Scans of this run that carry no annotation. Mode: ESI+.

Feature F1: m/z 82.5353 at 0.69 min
| m/z | rel. int. |
| :-: | :-: |
| 53.002 | 62 |
| 53.012 | 91 |
| 71.029 | 237 |
| 77.008 | 74 |
| 79.005 | 47 |
| 80.035 | 1000 |

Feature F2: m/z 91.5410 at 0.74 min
| m/z | rel. int. |
| :-: | :-: |
| 58.997 | 42 |
| 62.024 | 78 |
| 71.029 | 722 |
| 72.028 | 48 |
| 80.034 | 1000 |
| 81.033 | 60 |
| 82.014 | 103 |
| 89.040 | 51 |

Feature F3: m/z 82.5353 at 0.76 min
| m/z | rel. int. |
| :-: | :-: |
| 58.997 | 108 |
| 69.027 | 64 |
| 71.029 | 456 |
| 72.028 | 57 |
| 77.008 | 87 |
| 80.034 | 1000 |
| 81.033 | 127 |

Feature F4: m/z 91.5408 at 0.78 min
| m/z | rel. int. |
| :-: | :-: |
| 58.998 | 45 |
| 62.024 | 57 |
| 71.029 | 622 |
| 80.034 | 1000 |
| 81.033 | 47 |
| 82.014 | 89 |
| 89.040 | 53 |

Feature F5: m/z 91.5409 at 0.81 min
| m/z | rel. int. |
| :-: | :-: |
| 58.997 | 51 |
| 71.029 | 420 |
| 80.034 | 1000 |
| 81.034 | 43 |
| 82.014 | 47 |
| 89.040 | 105 |

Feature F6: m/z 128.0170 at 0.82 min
| m/z | rel. int. |
| :-: | :-: |
| 68.982 | 41 |
| 86.995 | 143 |
| 105.003 | 143 |
| 106.004 | 46 |
| 110.009 | 67 |
| 118.034 | 426 |
| 119.035 | 51 |
| 123.013 | 1000 |
| 124.015 | 117 |
| 128.018 | 94 |

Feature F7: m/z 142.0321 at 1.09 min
| m/z | rel. int. |
| :-: | :-: |
| 80.947 | 948 |
| 82.014 | 227 |
| 82.945 | 1000 |
| 84.082 | 164 |
| 100.025 | 156 |
| 112.984 | 184 |
| 118.035 | 704 |
| 123.013 | 646 |
| 127.000 | 279 |
| 128.996 | 214 |

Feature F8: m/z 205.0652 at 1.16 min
| m/z | rel. int. |
| :-: | :-: |
| 64.015 | 57 |
| 80.948 | 1000 |
| 82.945 | 189 |
| 85.028 | 76 |
| 123.013 | 48 |
| 128.950 | 50 |
| 148.029 | 45 |
| 159.018 | 47 |
| 164.919 | 189 |
| 205.069 | 614 |

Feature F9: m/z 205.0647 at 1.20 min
| m/z | rel. int. |
| :-: | :-: |
| 57.034 | 56 |
| 80.948 | 1000 |
| 82.944 | 117 |
| 85.027 | 144 |
| 137.028 | 61 |
| 145.055 | 50 |
| 146.028 | 59 |
| 164.920 | 397 |
| 170.977 | 49 |
| 205.068 | 933 |

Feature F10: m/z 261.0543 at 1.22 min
| m/z | rel. int. |
| :-: | :-: |
| 80.948 | 1000 |
| 82.945 | 326 |
| 164.921 | 167 |
| 205.068 | 342 |
| 241.031 | 52 |

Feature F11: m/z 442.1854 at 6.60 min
| m/z | rel. int. |
| :-: | :-: |
| 136.113 | 146 |
| 150.091 | 48 |
| 352.229 | 68 |
| 388.205 | 515 |
| 389.210 | 117 |
| 390.199 | 78 |
| 424.182 | 1000 |
| 425.184 | 292 |
| 426.178 | 543 |
| 427.179 | 94 |

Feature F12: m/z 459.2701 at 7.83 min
| m/z | rel. int. |
| :-: | :-: |
| 121.013 | 476 |
| 137.008 | 409 |
| 153.003 | 224 |
| 155.019 | 150 |
| 171.014 | 641 |
| 263.128 | 185 |
| 281.139 | 334 |
| 299.149 | 1000 |
| 300.152 | 193 |
| 459.276 | 201 |

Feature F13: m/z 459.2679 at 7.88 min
| m/z | rel. int. |
| :-: | :-: |
| 121.014 | 477 |
| 137.009 | 396 |
| 153.003 | 216 |
| 155.019 | 226 |
| 171.014 | 649 |
| 263.128 | 209 |
| 281.139 | 293 |
| 297.133 | 175 |
| 299.149 | 1000 |
| 300.152 | 275 |

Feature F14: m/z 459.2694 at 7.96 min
| m/z | rel. int. |
| :-: | :-: |
| 121.013 | 514 |
| 137.008 | 401 |
| 153.003 | 166 |
| 155.019 | 152 |
| 171.014 | 707 |
| 263.128 | 168 |
| 281.140 | 252 |
| 299.149 | 1000 |
| 300.152 | 215 |
| 459.276 | 166 |

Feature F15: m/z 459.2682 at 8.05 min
| m/z | rel. int. |
| :-: | :-: |
| 121.013 | 579 |
| 137.008 | 439 |
| 153.004 | 259 |
| 155.019 | 151 |
| 171.014 | 703 |
| 263.129 | 192 |
| 281.139 | 300 |
| 297.134 | 128 |
| 299.149 | 1000 |
| 300.152 | 262 |

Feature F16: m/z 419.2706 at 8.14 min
| m/z | rel. int. |
| :-: | :-: |
| 212.950 | 113 |
| 251.162 | 417 |
| 265.142 | 208 |
| 267.157 | 127 |
| 279.158 | 1000 |
| 280.161 | 190 |
| 280.993 | 230 |
| 347.221 | 212 |
| 359.184 | 244 |
| 417.260 | 534 |

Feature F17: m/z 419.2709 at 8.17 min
| m/z | rel. int. |
| :-: | :-: |
| 251.164 | 372 |
| 252.168 | 126 |
| 265.142 | 107 |
| 279.157 | 1000 |
| 280.160 | 207 |
| 280.993 | 269 |
| 288.063 | 103 |
| 319.227 | 117 |
| 359.182 | 180 |
| 417.261 | 864 |

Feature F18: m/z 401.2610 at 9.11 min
| m/z | rel. int. |
| :-: | :-: |
| 311.295 | 1000 |
| 312.298 | 207 |
| 401.267 | 489 |

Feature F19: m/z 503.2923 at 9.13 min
| m/z | rel. int. |
| :-: | :-: |
| 383.257 | 711 |
| 384.260 | 223 |
| 443.278 | 1000 |
| 444.280 | 216 |
| 503.299 | 580 |

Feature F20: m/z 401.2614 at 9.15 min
| m/z | rel. int. |
| :-: | :-: |
| 311.295 | 694 |
| 312.298 | 129 |
| 313.303 | 34 |
| 401.267 | 1000 |

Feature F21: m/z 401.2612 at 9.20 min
| m/z | rel. int. |
| :-: | :-: |
| 69.071 | 14 |
| 81.069 | 20 |
| 95.085 | 13 |
| 311.295 | 315 |
| 312.299 | 56 |
| 313.301 | 14 |
| 401.267 | 1000 |

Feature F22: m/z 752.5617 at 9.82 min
| m/z | rel. int. |
| :-: | :-: |
| 184.072 | 88 |
| 445.294 | 66 |
| 734.559 | 767 |
| 735.564 | 296 |
| 736.558 | 68 |
| 736.573 | 54 |
| 752.568 | 1000 |

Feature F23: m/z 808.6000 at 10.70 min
| m/z | rel. int. |
| :-: | :-: |
| 184.074 | 26 |
| 504.370 | 26 |
| 522.380 | 17 |
| 703.529 | 8 |
| 806.595 | 176 |
| 808.612 | 1000 |

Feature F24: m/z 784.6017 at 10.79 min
| m/z | rel. int. |
| :-: | :-: |
| 184.074 | 24 |
| 480.368 | 9 |
| 782.595 | 156 |
| 784.612 | 1000 |

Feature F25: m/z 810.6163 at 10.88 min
| m/z | rel. int. |
| :-: | :-: |
| 184.073 | 40 |
| 313.273 | 15 |
| 504.369 | 18 |
| 522.381 | 19 |
| 807.599 | 31 |
| 808.611 | 326 |
| 810.627 | 1000 |

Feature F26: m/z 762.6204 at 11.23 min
| m/z | rel. int. |
| :-: | :-: |
| 309.243 | 37 |
| 333.244 | 26 |
| 393.298 | 17 |
| 425.361 | 14 |
| 758.594 | 15 |
| 759.600 | 45 |
| 760.611 | 342 |
| 762.626 | 1000 |

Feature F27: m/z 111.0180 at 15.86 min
| m/z | rel. int. |
| :-: | :-: |
| 68.994 | 201 |
| 77.999 | 271 |
| 84.003 | 161 |
| 87.004 | 1000 |
| 93.008 | 85 |
| 94.012 | 74 |
| 96.009 | 862 |
| 98.013 | 141 |
| 99.013 | 186 |
| 105.015 | 157 |

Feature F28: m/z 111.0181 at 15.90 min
| m/z | rel. int. |
| :-: | :-: |
| 68.993 | 102 |
| 77.998 | 212 |
| 81.937 | 75 |
| 84.003 | 60 |
| 87.004 | 731 |
| 90.947 | 78 |
| 96.009 | 1000 |
| 98.014 | 73 |
| 106.015 | 91 |
| 108.958 | 80 |

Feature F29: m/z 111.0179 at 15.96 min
| m/z | rel. int. |
| :-: | :-: |
| 68.993 | 114 |
| 72.937 | 151 |
| 77.998 | 283 |
| 87.004 | 923 |
| 90.948 | 109 |
| 96.009 | 1000 |
| 97.010 | 89 |
| 98.013 | 80 |
| 99.013 | 117 |
| 105.015 | 107 |

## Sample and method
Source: Taonia atomaria
Instrument: LCMS q-Tof
Preparation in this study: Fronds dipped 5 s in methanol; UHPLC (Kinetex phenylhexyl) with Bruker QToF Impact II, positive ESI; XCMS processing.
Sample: material: algal surface extract; extract: methanol, 5 s dip
Title: Taonia atomaria surface metabolome 2017 monitoring
Tags: Seaweed, Taonia atomaria, Surface metabolome, Epibiosis, LCMS
Repository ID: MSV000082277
